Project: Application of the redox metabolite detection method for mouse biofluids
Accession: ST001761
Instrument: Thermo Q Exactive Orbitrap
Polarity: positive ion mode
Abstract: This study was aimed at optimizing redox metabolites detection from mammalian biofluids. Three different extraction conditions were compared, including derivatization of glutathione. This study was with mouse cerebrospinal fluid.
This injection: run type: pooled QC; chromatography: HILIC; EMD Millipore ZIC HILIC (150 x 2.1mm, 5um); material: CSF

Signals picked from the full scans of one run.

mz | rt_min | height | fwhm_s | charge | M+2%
313.066 | 10.96 | 5.8e4 | 20 | - | -
311.028 | 10.96 | 3.8e4 | 28 | - | -
331.077 | 10.96 | 3.3e4 | 18 | - | -
462.004 | 10.96 | 2.8e4 | 15 | - | -
220.182 | 10.96 | 2.8e4 | 42 | - | -
122.096 | 10.96 | 2.6e4 | 55 | - | -
225.072 | 10.96 | 2.6e4 | 20 | - | -
100.024 | 10.96 | 2.6e4 | 9 | - | -
214.180 | 10.96 | 2.4e4 | 44 | - | -
140.118 | 10.96 | 1.9e4 | 9 | - | -
210.061 | 11.00 | 7.6e4 | 20 | - | -
389.017 | 11.00 | 4.2e4 | 13 | - | -
349.087 | 11.00 | 4.1e4 | 18 | - | -
178.123 | 11.00 | 1.9e4 | 15 | - | -
237.169 | 11.00 | 1.9e4 | 31 | - | -
686.199 | 11.00 | 1.7e4 | 11 | - | -
722.951 | 11.00 | 1.6e4 | 13 | - | -
391.044 | 11.04 | 7.0e4 | 20 | - | -
294.006 | 11.04 | 4.4e4 | 50 | - | -
220.177 | 11.04 | 2.8e4 | 59 | - | -
185.117 | 11.04 | 2.3e4 | 13 | - | -
138.055 | 11.04 | 2.0e4 | 11 | - | -
190.050 | 11.04 | 1.8e4 | 11 | - | -
90.091 | 11.07 | 6.1e4 | 31 | - | -
490.124 | 11.07 | 5.5e4 | 13 | - | -
330.029 | 11.07 | 2.7e4 | 28 | - | -
350.326 | 11.07 | 2.3e4 | 13 | - | -
177.051 | 11.07 | 2.1e4 | 11 | - | -
489.084 | 11.07 | 1.9e4 | 11 | - | -
600.518 | 11.07 | 1.9e4 | 13 | - | -
194.154 | 11.07 | 1.8e4 | 11 | - | -
361.365 | 11.07 | 1.5e4 | 13 | - | -
309.984 | 11.11 | 6.0e4 | 48 | - | -
356.966 | 11.11 | 4.9e4 | 39 | - | -
226.097 | 11.11 | 2.9e4 | 50 | - | -
236.113 | 11.11 | 2.7e4 | 68 | - | -
241.154 | 11.11 | 2.4e4 | 20 | - | -
115.075 | 11.11 | 2.2e4 | 59 | - | -
181.122 | 11.11 | 2.1e4 | 13 | - | -
437.345 | 11.11 | 1.9e4 | 15 | - | -
404.994 | 11.15 | 3.4e4 | 35 | - | -
223.063 | 11.15 | 2.9e4 | 125 | - | -
180.110 | 11.15 | 2.6e4 | 18 | - | -
280.162 | 11.15 | 2.5e4 | 15 | - | -
408.272 | 11.15 | 2.4e4 | 22 | - | -
215.164 | 11.15 | 2.3e4 | 66 | - | -
169.134 | 11.15 | 2.0e4 | 48 | - | -
140.118 | 11.15 | 1.9e4 | 13 | - | -
278.268 | 11.15 | 1.8e4 | 9 | - | -
154.086 | 11.15 | 1.8e4 | 31 | - | -
166.046 | 11.15 | 1.7e4 | 20 | - | -
444.331 | 11.15 | 1.7e4 | 22 | - | -
339.264 | 11.18 | 7.6e4 | 157 | - | -
327.078 | 11.18 | 4.9e4 | 18 | - | -
305.097 | 11.18 | 3.9e4 | 11 | - | -
406.059 | 11.18 | 3.7e4 | 15 | - | -
200.164 | 11.18 | 2.9e4 | 79 | - | -
292.972 | 11.18 | 2.8e4 | 26 | - | -
203.183 | 11.18 | 2.6e4 | 53 | - | -
186.149 | 11.18 | 2.2e4 | 9 | - | -
112.039 | 11.18 | 2.0e4 | 18 | - | -
526.960 | 11.18 | 1.6e4 | 11 | - | -
240.033 | 11.22 | 3.6e4 | 28 | - | -
290.948 | 11.22 | 2.6e4 | 44 | - | -
186.185 | 11.22 | 2.5e4 | 22 | - | -
366.066 | 11.22 | 2.4e4 | 18 | - | -
173.165 | 11.22 | 2.4e4 | 48 | - | -
372.940 | 11.22 | 2.3e4 | 20 | - | -
240.142 | 11.22 | 2.2e4 | 24 | - | -
225.196 | 11.22 | 2.1e4 | 26 | - | -
586.970 | 11.22 | 1.9e4 | 18 | - | -
120.089 | 11.22 | 1.8e4 | 11 | - | -
308.950 | 11.26 | 4.7e4 | 31 | - | -
125.038 | 11.26 | 2.2e4 | 18 | - | -
128.071 | 11.26 | 2.0e4 | 11 | - | -
151.075 | 11.26 | 1.8e4 | 15 | - | -
187.133 | 11.26 | 1.7e4 | 26 | - | -
98.984 | 11.29 | 4.1e4 | 42 | - | -
123.080 | 11.29 | 2.9e4 | 28 | - | -
172.097 | 11.29 | 2.6e4 | 59 | - | -
332.999 | 11.29 | 2.5e4 | 46 | - | -
183.101 | 11.29 | 2.4e4 | 9 | - | -
120.044 | 11.29 | 2.4e4 | 46 | - | -
205.155 | 11.29 | 2.3e4 | 11 | - | -
121.040 | 11.29 | 2.2e4 | 11 | - | -
261.121 | 11.29 | 2.2e4 | 20 | - | -
195.138 | 11.29 | 1.9e4 | 11 | - | -
140.107 | 11.29 | 1.8e4 | 11 | - | -
217.950 | 11.29 | 1.7e4 | 11 | - | -
202.990 | 11.33 | 4.3e4 | 26 | - | -
427.095 | 11.33 | 3.7e4 | 11 | - | -
278.268 | 11.33 | 2.0e4 | 22 | - | -
465.376 | 11.33 | 1.9e4 | 42 | - | -
448.349 | 11.33 | 1.7e4 | 26 | - | -
168.138 | 11.33 | 1.6e4 | 9 | - | -
169.086 | 11.36 | 2.5e4 | 31 | - | -
409.182 | 11.36 | 2.3e4 | 18 | - | -
256.010 | 11.36 | 1.8e4 | 9 | - | -
260.196 | 11.40 | 2.7e4 | 13 | - | -
186.149 | 11.40 | 2.5e4 | 13 | - | -
